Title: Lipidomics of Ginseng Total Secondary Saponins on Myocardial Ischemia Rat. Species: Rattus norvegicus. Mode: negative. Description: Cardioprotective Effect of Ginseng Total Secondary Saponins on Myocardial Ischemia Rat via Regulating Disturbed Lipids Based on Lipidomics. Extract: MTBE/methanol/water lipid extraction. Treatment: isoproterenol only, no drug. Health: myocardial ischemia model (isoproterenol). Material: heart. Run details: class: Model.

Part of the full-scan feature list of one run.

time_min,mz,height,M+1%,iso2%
18.63,792.494,1.6e3,-,-
18.74,725.510,2.9e3,-,-
18.76,418.293,1.4e3,-,-
18.79,941.639,1.2e3,-,-
18.81,830.593,2.2e3,-,-
18.92,919.499,1.5e3,-,-
18.99,742.540,2.1e3,-,-
18.99,967.667,1.5e3,-,-
19.03,426.788,8.5e2,-,-
19.05,627.409,1.5e3,-,-
19.09,918.496,3.3e3,34,-
19.12,905.579,1.7e3,-,-
19.14,830.593,1.7e3,-,-
19.16,762.514,1.6e3,-,-
19.40,792.494,1.6e3,-,-
19.49,677.498,2.4e3,-,-
19.52,828.570,2.5e3,-,-
19.67,413.279,1.3e3,-,-
19.71,677.498,1.9e3,-,-
19.76,762.514,1.5e3,-,-
19.87,919.500,1.8e3,-,-
19.89,725.510,1.8e3,-,-
19.94,600.390,2.0e3,-,-
19.96,849.566,2.4e3,-,-
19.96,967.667,1.5e3,-,-
20.32,725.510,2.0e3,-,-
20.49,762.515,1.6e3,-,-
20.49,418.293,1.4e3,-,-
20.58,967.666,1.1e3,-,-
20.62,830.563,1.3e3,-,-
20.89,762.514,1.7e3,-,-
20.91,905.579,1.5e3,-,-
20.93,849.565,2.6e3,-,-
20.94,863.487,1.4e3,-,-
21.00,677.497,1.9e3,-,-
21.04,875.599,1.4e3,-,-
21.14,418.294,6.4e2,-,-
21.16,725.510,2.0e3,-,-
21.18,855.584,2.5e3,-,-
21.33,413.279,1.1e3,-,-
21.40,677.497,2.1e3,-,-
21.51,742.499,2.1e3,-,-
21.56,828.570,2.3e3,-,-
21.64,600.391,1.8e3,-,-
21.64,737.483,1.5e3,-,-
21.65,762.513,1.4e3,-,-
21.67,792.494,1.7e3,-,-
21.71,855.586,1.7e3,-,-
21.87,413.279,1.3e3,-,-
22.27,724.488,1.0e3,-,-
22.37,677.498,1.8e3,-,-
22.42,967.667,1.3e3,-,-
22.47,725.509,2.4e3,-,-
22.51,418.293,1.3e3,-,-
22.68,855.583,2.3e3,-,-
22.69,677.498,2.0e3,-,-
22.69,413.279,9.1e2,-,-
22.71,762.515,1.6e3,-,-
22.97,905.578,1.8e3,-,-
22.97,600.390,1.6e3,-,-
22.99,725.510,1.4e3,-,-
23.33,919.497,1.2e3,-,-
23.39,855.584,1.9e3,-,-
23.42,836.564,1.4e3,-,-
23.46,792.494,1.3e3,-,-
23.84,855.585,2.6e3,-,-
